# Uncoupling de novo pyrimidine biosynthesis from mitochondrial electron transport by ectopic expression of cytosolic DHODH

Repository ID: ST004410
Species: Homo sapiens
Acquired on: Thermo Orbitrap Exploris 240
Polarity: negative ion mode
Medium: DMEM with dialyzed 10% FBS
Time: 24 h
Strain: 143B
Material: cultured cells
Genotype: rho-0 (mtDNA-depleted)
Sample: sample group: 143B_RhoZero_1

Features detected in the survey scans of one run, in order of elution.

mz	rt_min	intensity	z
586.823	15.96	2.5e5	-
82.030	15.96	2.0e5	-
281.161	15.96	1.6e5	-
96.009	15.96	1.6e5	-
100.040	15.96	8.8e4	-
60.986	15.98	5.1e5	-
184.961	15.99	2.3e5	-
61.006	15.99	2.2e5	-
131.071	15.99	1.1e5	-
178.934	16.01	2.0e5	-
199.134	16.01	1.2e5	-
548.854	16.02	1.5e5	-
254.929	16.02	1.1e5	-
88.040	16.04	1.1e5	-
109.041	16.05	6.2e5	-
89.043	16.05	1.8e5	-
128.997	16.05	1.5e5	-
78.959	16.07	4.2e5	-
297.244	16.07	1.9e5	-
106.041	16.10	4.8e5	-
68.014	16.10	3.5e5	-
116.960	16.10	1.5e5	-
234.936	16.12	3.1e5	-
396.860	16.13	1.2e5	-
60.987	16.15	4.8e5	-
61.000	16.16	6.1e5	-
249.885	16.16	3.1e5	-
102.056	16.16	1.5e5	-
269.212	16.18	4.5e5	-
60.986	16.18	3.7e5	-
234.923	16.18	2.7e5	-
614.813	16.18	2.3e5	-
429.819	16.18	9.9e4	-
592.830	16.19	3.3e5	-
768.795	16.19	1.6e5	-
60.968	16.19	1.6e5	-
270.907	16.21	1.4e5	-
570.849	16.23	6.3e5	-
175.960	16.23	2.5e5	-
94.990	16.24	2.1e5	-
184.961	16.24	1.4e5	-
570.836	16.26	1.4e5	-
394.871	16.27	2.7e5	-
162.982	16.29	1.5e5	-
724.831	16.30	3.4e5	-
410.849	16.30	2.5e5	-
283.259	16.30	1.6e5	-
191.020	16.32	2.6e5	-
93.001	16.32	1.2e5	-
226.864	16.34	4.3e5	-
71.014	16.34	1.3e5	-
60.987	16.35	4.8e5	-
61.000	16.35	4.4e5	-
374.878	16.35	3.2e5	-
272.924	16.35	2.4e5	-
136.052	16.35	1.4e5	-
89.024	16.37	5.5e5	-
548.854	16.38	2.5e5	-
148.052	16.38	1.9e5	-
78.959	16.40	4.4e5	-
194.906	16.40	1.7e5	-
74.993	16.40	1.6e5	-
165.041	16.40	1.4e5	-
102.064	16.40	1.2e5	-
99.020	16.41	1.3e5	-
82.030	16.43	2.0e5	-
157.087	16.43	1.5e5	-
199.134	16.43	1.4e5	-
115.076	16.43	1.3e5	-
407.837	16.43	1.2e5	-
216.934	16.43	1.2e5	-
157.123	16.45	2.6e5	-
270.869	16.46	1.3e5	-
98.025	16.48	4.0e5	-
184.961	16.48	1.9e5	-
256.918	16.48	1.9e5	-
83.025	16.49	9.1e5	-
106.041	16.49	4.7e5	-
68.014	16.49	3.5e5	-
91.030	16.49	3.4e5	-
171.103	16.49	3.1e5	-
95.025	16.49	1.8e5	-
550.842	16.51	1.4e5	-
548.866	16.52	9.5e5	-
372.889	16.52	3.5e5	-
89.043	16.52	1.2e5	-
199.000	16.52	1.2e5	-
109.041	16.54	5.1e5	-
176.961	16.54	2.5e5	-
165.041	16.54	2.2e5	-
85.030	16.54	1.9e5	-
61.004	16.55	1.8e5	-
248.887	16.59	2.3e5	-
396.860	16.59	1.8e5	-
111.020	16.59	1.2e5	-
96.009	16.60	1.5e5	-
94.993	16.62	1.9e5	-
143.071	16.62	1.3e5	-
61.000	16.63	6.1e5	-
746.812	16.63	2.8e5	-
216.925	16.65	2.7e5	-
297.244	16.65	1.6e5	-
407.838	16.65	1.5e5	-
526.884	16.66	9.8e5	-
143.108	16.66	1.5e5	-
185.118	16.68	2.3e5	-
199.134	16.68	1.7e5	-
702.848	16.68	1.2e5	-
388.867	16.69	2.1e5	-
396.860	16.71	2.1e5	-
351.924	16.71	1.7e5	-
78.959	16.73	2.7e5	-
432.831	16.73	1.5e5	-
87.045	16.76	2.4e5	-
281.161	16.76	1.5e5	-
74.993	16.76	1.3e5	-
274.882	16.77	8.5e5	-
254.929	16.79	1.7e5	-
96.960	16.79	1.3e5	-
60.981	16.80	2.2e5	-
61.004	16.80	1.5e5	-
109.041	16.82	1.1e6	-
95.025	16.82	6.0e5	-
98.025	16.82	5.5e5	-
91.030	16.82	4.4e5	-
111.020	16.82	4.4e5	-
136.052	16.82	4.3e5	-
97.041	16.82	4.2e5	-
86.025	16.82	4.2e5	-
99.020	16.82	4.1e5	-
148.052	16.82	3.9e5	-
74.025	16.82	3.9e5	-
82.030	16.82	3.4e5	-
125.036	16.82	2.7e5	-
121.041	16.82	1.7e5	-
96.009	16.82	1.3e5	-
110.036	16.82	1.2e5	-
89.043	16.83	1.3e5	-
116.929	16.85	9.1e5	-
406.840	16.87	1.7e5	-
572.824	16.87	1.5e5	-
78.959	16.88	3.2e5	-
143.071	16.88	1.9e5	-
214.937	16.90	6.3e5	-
269.248	16.93	1.6e5	-
131.071	16.93	1.4e5	-
85.030	16.94	2.0e5	-
407.838	16.96	1.6e5	-
60.986	16.98	5.4e5	-
270.907	16.98	1.5e5	-
199.134	16.98	1.5e5	-
60.995	16.99	5.3e5	-
226.863	16.99	4.1e5	-
61.011	16.99	1.3e5	-
392.876	16.99	1.2e5	-
157.087	17.04	1.9e5	-
143.108	17.05	1.8e5	-
89.043	17.05	1.7e5	-
166.994	17.05	1.4e5	-
74.993	17.07	1.6e5	-
428.822	17.09	1.4e5	-
184.961	17.09	9.9e4	-
185.082	17.12	9.7e4	-
60.986	17.13	6.0e5	-
61.001	17.13	4.2e5	-
254.929	17.16	1.5e5	-
281.161	17.16	1.2e5	-
297.244	17.18	2.1e5	-
97.041	17.18	1.1e5	-
256.918	17.19	2.1e5	-
131.071	17.19	1.5e5	-
106.041	17.21	7.3e5	-
83.025	17.21	6.7e5	-
109.041	17.21	6.5e5	-
68.014	17.21	3.5e5	-
94.992	17.21	2.1e5	-
136.052	17.21	2.0e5	-
283.260	17.21	1.7e5	-
586.813	17.21	1.4e5	-
166.994	17.21	1.3e5	-
156.946	17.23	9.5e5	-
122.036	17.23	2.8e5	-
111.020	17.23	2.3e5	-
91.030	17.23	1.7e5	-
270.907	17.23	1.2e5	-
107.036	17.23	1.1e5	-
212.913	17.26	1.4e5	-
82.030	17.32	1.9e5	-
74.993	17.34	1.3e5	-
98.967	17.35	2.4e5	-
156.946	17.37	7.2e5	-
90.971	17.37	2.7e5	-
163.062	17.37	2.2e5	-
256.918	17.37	1.6e5	-
237.134	17.38	2.2e5	-
84.009	17.41	2.4e5	-
281.161	17.41	1.6e5	-
94.993	17.43	1.5e5	-
112.986	17.45	5.3e5	-
226.864	17.45	4.0e5	-
254.929	17.45	1.4e5	-
115.076	17.45	1.0e5	-
61.000	17.46	5.7e5	-
68.014	17.46	3.7e5	-
157.123	17.46	2.6e5	-
86.025	17.46	1.9e5	-
60.981	17.48	2.1e5	-
60.991	17.49	8.2e5	-
116.929	17.49	7.8e5	-
228.932	17.49	2.3e5	-
221.155	17.49	2.0e5	-
156.946	17.51	5.8e5	-
285.271	17.51	1.6e5	-
235.121	17.52	3.1e5	-
199.000	17.52	1.7e5	-
94.993	17.54	1.6e5	-
89.043	17.54	1.5e5	-
257.240	17.55	3.4e5	-
292.192	17.55	1.6e5	-
162.960	17.57	1.4e5	-
156.946	17.59	5.7e5	-
61.000	17.60	6.9e5	-
94.993	17.60	1.5e5	-
216.925	17.63	8.9e4	-
185.155	17.66	1.7e5	-
386.044	17.68	1.2e5	-
213.150	17.68	1.2e5	-
156.946	17.70	4.4e5	-
162.960	17.70	2.1e5	-
84.009	17.73	1.7e5	-
116.929	17.76	1.0e6	-
281.161	17.76	1.6e5	-
226.865	17.77	3.7e5	-
85.030	17.80	2.1e5	-
269.249	17.80	1.3e5	-
60.987	17.82	6.6e5	-
60.990	17.82	4.7e5	-
89.043	17.82	1.5e5	-
143.071	17.84	2.6e5	-
297.244	17.84	1.7e5	-
293.176	17.84	1.5e5	-
226.862	17.85	4.8e5	-
140.978	17.85	1.7e5	-
294.916	17.87	1.2e5	-
94.993	17.88	1.9e5	-
174.959	17.88	1.6e5	-
184.961	17.90	2.4e5	-
71.014	17.90	1.4e5	-
128.997	17.93	2.4e5	-
131.071	17.93	1.1e5	-
194.906	17.95	5.4e5	-
257.240	17.95	2.2e5	-
106.041	17.96	7.0e5	-
239.140	17.96	3.2e5	-
109.041	17.96	2.1e5	-
61.000	17.98	5.4e5	-
82.030	17.98	1.3e5	-
165.041	18.01	1.7e5	-
205.160	18.03	5.4e5	-
258.913	18.03	4.7e5	-
156.946	18.03	2.4e5	-
185.155	18.04	1.9e5	-
89.024	18.09	4.1e5	-
188.939	18.09	2.3e5	-
185.118	18.10	2.1e5	-
143.071	18.10	1.5e5	-
128.997	18.14	2.3e5	-
87.045	18.14	1.9e5	-
237.134	18.17	2.1e5	-
84.009	18.17	1.9e5	-
156.945	18.18	1.9e5	-
224.166	18.18	1.7e5	-
98.967	18.22	1.3e5	-
241.217	18.25	2.2e5	-
85.030	18.25	2.0e5	-
184.961	18.26	2.0e5	-
226.862	18.28	5.0e5	-
281.161	18.28	2.3e5	-
61.000	18.29	5.5e5	-
281.249	18.29	2.1e5	-
166.957	18.29	1.3e5	-
60.986	18.31	6.3e5	-
156.946	18.31	1.8e5	-
244.906	18.31	1.8e5	-
60.999	18.33	6.4e5	-
185.118	18.34	1.7e5	-
87.045	18.36	1.9e5	-
293.176	18.37	1.7e5	-
204.913	18.37	1.6e5	-
71.014	18.37	1.3e5	-
102.056	18.41	1.1e5	-
196.939	18.44	6.6e5	-
60.987	18.44	6.2e5	-
156.946	18.44	1.9e5	-
294.904	18.45	2.0e5	-
184.961	18.45	1.6e5	-
297.244	18.49	2.3e5	-
224.166	18.49	1.9e5	-
60.987	18.52	6.7e5	-
163.062	18.52	3.4e5	-
237.134	18.52	2.3e5	-
205.160	18.53	2.2e5	-
140.978	18.53	2.0e5	-
165.041	18.53	1.8e5	-
166.994	18.55	1.3e5	-
60.987	18.60	6.6e5	-
226.864	18.60	5.2e5	-
60.976	18.60	1.1e5	-
196.939	18.61	4.5e5	-
188.939	18.61	3.1e5	-
184.961	18.61	2.6e5	-
90.971	18.61	1.8e5	-
312.914	18.61	1.4e5	-
290.029	18.63	1.4e5	-
122.968	18.65	3.6e5	-
84.009	18.65	2.1e5	-
87.009	18.68	2.6e5	-
140.978	18.71	2.3e5	-
237.134	18.73	2.2e5	-
312.011	18.74	2.5e5	-
162.960	18.76	5.2e5	-
236.931	18.76	2.6e5	-
185.118	18.76	1.8e5	-
129.056	18.79	2.5e5	-
166.994	18.81	1.8e5	-
98.025	18.82	4.1e5	-
196.939	18.82	3.1e5	-
294.904	18.82	2.0e5	-
146.966	18.84	1.9e5	-
241.217	18.84	1.7e5	-
226.862	18.85	4.4e5	-
228.932	18.92	7.0e5	-
85.029	18.92	2.2e5	-
60.991	18.94	8.0e5	-
60.999	18.94	6.1e5	-
257.240	18.95	1.5e5	-
61.005	18.97	1.9e5	-
60.987	18.98	4.4e5	-
116.929	18.98	2.1e5	-
60.999	19.00	8.0e5	-
174.957	19.00	4.8e5	-
61.000	19.03	3.9e5	-
87.009	19.07	2.5e5	-
184.968	19.07	1.9e5	-
310.878	19.08	1.5e5	-
157.087	19.10	2.3e5	-
290.029	19.10	1.5e5	-
129.056	19.11	1.9e5	-
268.924	19.11	1.5e5	-
87.045	19.13	1.9e5	-
253.217	19.16	2.7e5	-
199.000	19.20	1.9e5	-
146.966	19.21	2.0e5	-
293.176	19.21	1.9e5	-
312.914	19.24	1.5e5	-
60.991	19.29	9.8e5	-
226.864	19.29	4.5e5	-
257.239	19.29	2.6e5	-
61.005	19.29	2.1e5	-
60.998	19.31	5.6e5	-
61.000	19.31	4.5e5	-
400.867	19.31	1.6e5	-
85.030	19.33	1.7e5	-
196.939	19.33	1.5e5	-
334.896	19.34	3.5e5	-
185.155	19.34	1.7e5	-
244.906	19.36	2.4e5	-
312.011	19.36	2.0e5	-
204.913	19.38	2.1e5	-
143.108	19.43	1.3e5	-
197.097	19.46	1.2e5	-
89.043	19.47	2.0e5	-
64.001	19.49	1.3e5	-
241.217	19.51	1.7e5	-
129.056	19.52	2.2e5	-
310.878	19.54	1.9e5	-
85.030	19.54	1.7e5	-
311.169	19.54	1.5e5	-
184.968	19.54	1.4e5	-
400.868	19.54	1.3e5	-
312.011	19.56	2.0e5	-
255.237	19.56	1.9e5	-
199.000	19.57	1.6e5	-
117.019	19.62	2.5e5	-
184.961	19.62	2.5e5	-
325.184	19.62	1.9e5	-
226.862	19.64	5.4e5	-
237.135	19.64	2.1e5	-
128.997	19.65	2.8e5	-
241.217	19.65	2.1e5	-
74.025	19.65	1.4e5	-
87.009	19.65	1.2e5	-
61.007	19.69	1.6e5	-
61.000	19.70	7.6e5	-
60.986	19.70	6.3e5	-
61.005	19.72	2.4e5	-
60.980	19.72	2.1e5	-
255.237	19.72	2.0e5	-
204.913	19.72	2.0e5	-
178.903	19.72	1.5e5	-
